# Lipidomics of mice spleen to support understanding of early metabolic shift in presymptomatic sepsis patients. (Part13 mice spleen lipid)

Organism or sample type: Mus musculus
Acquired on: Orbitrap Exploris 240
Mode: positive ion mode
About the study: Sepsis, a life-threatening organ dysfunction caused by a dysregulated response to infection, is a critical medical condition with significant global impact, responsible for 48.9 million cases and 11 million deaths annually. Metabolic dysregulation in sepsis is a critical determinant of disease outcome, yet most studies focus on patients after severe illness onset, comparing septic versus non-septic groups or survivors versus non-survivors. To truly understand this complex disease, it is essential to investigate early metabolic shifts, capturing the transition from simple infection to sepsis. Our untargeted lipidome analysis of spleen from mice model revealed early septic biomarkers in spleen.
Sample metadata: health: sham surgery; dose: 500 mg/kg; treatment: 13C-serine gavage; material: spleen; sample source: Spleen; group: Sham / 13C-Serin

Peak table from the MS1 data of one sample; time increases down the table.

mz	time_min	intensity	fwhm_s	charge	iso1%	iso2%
299.062	14.20	1.9e6	4	-	-	-
1297.104	14.20	1.6e6	3	-	-	-
1264.337	14.20	1.6e6	3	-	-	-
1365.439	14.20	1.5e6	3	-	-	-
268.978	14.20	1.1e6	3	-	-	-
323.597	14.20	9.0e5	4	-	-	-
285.010	14.20	8.5e5	4	-	-	-
227.449	14.20	7.4e5	5	-	-	-
324.336	14.20	6.5e5	3	-	-	-
1309.384	14.20	6.0e5	4	-	-	-
1192.257	14.20	5.6e5	16	-	-	-
1335.392	14.21	3.2e6	4	-	-	-
1260.328	14.21	2.4e6	3	1	102	-
355.070	14.21	2.3e6	3	-	-	-
1297.526	14.21	2.3e6	4	-	-	-
1321.378	14.21	2.3e6	4	-	-	-
359.029	14.21	2.1e6	3	-	-	-
1297.623	14.21	1.6e6	3	-	-	-
1279.343	14.21	1.4e6	3	-	-	-
324.097	14.21	9.8e5	3	-	-	-
323.847	14.21	8.6e5	4	-	-	-
818.665	14.21	8.1e5	4	-	-	-
324.346	14.21	7.8e5	3	-	-	-
324.596	14.21	7.3e5	3	-	-	-
324.085	14.21	6.8e5	3	-	-	-
388.254	14.21	6.6e5	7	-	-	-
1269.341	14.21	6.5e5	5	-	-	-
1389.291	14.21	6.5e5	6	-	-	-
1445.376	14.21	5.5e5	11	-	-	-
1280.366	14.22	2.6e6	10	-	-	-
837.681	14.22	1.7e6	5	1	68	-
1190.260	14.22	5.8e5	10	-	-	-
452.395	14.22	5.2e5	6	-	-	-
702.214	14.24	3.8e5	14	-	-	-
1356.319	14.25	1.2e6	6	1	104	-
1412.380	14.25	5.8e5	6	-	-	-
1253.224	14.25	2.8e5	3	-	-	-
1161.348	14.26	1.2e6	3	1	101	71
1160.352	14.26	8.4e5	3	-	-	-
1041.336	14.26	4.6e5	7	-	-	-
670.634	14.26	3.7e5	3	-	-	-
371.240	14.26	3.4e5	5	-	-	-
1448.255	14.26	2.7e5	8	-	-	-
656.619	14.27	1.7e6	3	1	44	-
642.603	14.27	1.5e6	3	1	47	-
597.545	14.27	1.3e6	4	1	34	-
313.274	14.27	1.1e6	4	-	-	-
341.305	14.27	1.0e6	3	-	-	-
1232.041	14.27	8.5e5	3	1	94	-
1308.300	14.27	6.2e5	7	1	123	-
705.502	14.27	4.9e5	4	-	-	-
749.485	14.27	4.4e5	3	-	-	-
1193.256	14.27	3.9e5	19	-	-	-
677.486	14.27	3.7e5	3	-	-	-
753.409	14.27	3.2e5	3	-	-	-
704.507	14.27	3.0e5	5	-	-	-
258.098	14.27	2.5e5	3	-	-	-
750.407	14.28	1.5e6	5	1	49	-
687.515	14.28	1.4e6	4	-	-	-
1328.317	14.28	9.5e5	7	1	43	-
681.497	14.28	9.0e5	3	-	-	-
640.588	14.28	7.4e5	3	1	37	-
1481.241	14.28	6.4e5	35	-	-	-
1371.271	14.28	6.1e5	10	-	-	-
1252.332	14.28	4.7e5	4	-	-	-
776.234	14.28	3.9e5	6	-	-	-
1392.189	14.28	3.6e5	7	-	-	-
1274.252	14.28	3.1e5	5	-	-	-
950.804	14.28	2.8e5	11	-	-	-
1084.306	14.29	1.1e6	4	1	98	96
1099.325	14.29	8.2e5	5	-	-	-
1098.322	14.29	6.6e5	4	-	-	-
1340.337	14.29	4.8e5	3	-	-	-
751.559	14.29	2.9e5	7	-	-	-
752.562	14.29	2.7e5	8	-	-	-
778.590	14.30	2.9e6	7	1	45	17
1112.340	14.30	2.4e6	4	1	107	-
1122.241	14.30	2.2e6	8	-	-	-
1115.194	14.30	1.5e6	3	3	104	-
894.696	14.30	1.5e6	5	1	56	33
721.596	14.30	1.4e6	4	1	60	-
1155.381	14.30	1.2e6	4	-	-	-
1100.324	14.30	1.1e6	5	1	59	-
299.062	14.30	1.1e6	3	-	-	-
359.028	14.30	9.9e5	3	-	-	-
1141.368	14.30	8.8e5	3	-	-	-
1341.332	14.30	8.7e5	5	1	59	54
1037.267	14.30	8.2e5	3	1	93	106
1160.287	14.30	8.0e5	9	1	78	-
1333.222	14.30	5.8e5	17	-	-	-
1287.275	14.30	4.5e5	6	-	-	-
645.543	14.30	4.2e5	5	-	-	-
982.257	14.30	3.6e5	5	1	71	-
685.435	14.30	3.6e5	5	-	-	-
639.659	14.30	3.5e5	17	-	-	-
804.489	14.30	3.4e5	36	-	-	-
239.149	14.30	3.0e5	17	-	-	-
1042.334	14.30	3.0e5	9	-	-	-
1444.371	14.30	2.9e5	7	-	-	-
614.484	14.30	2.8e5	7	-	-	-
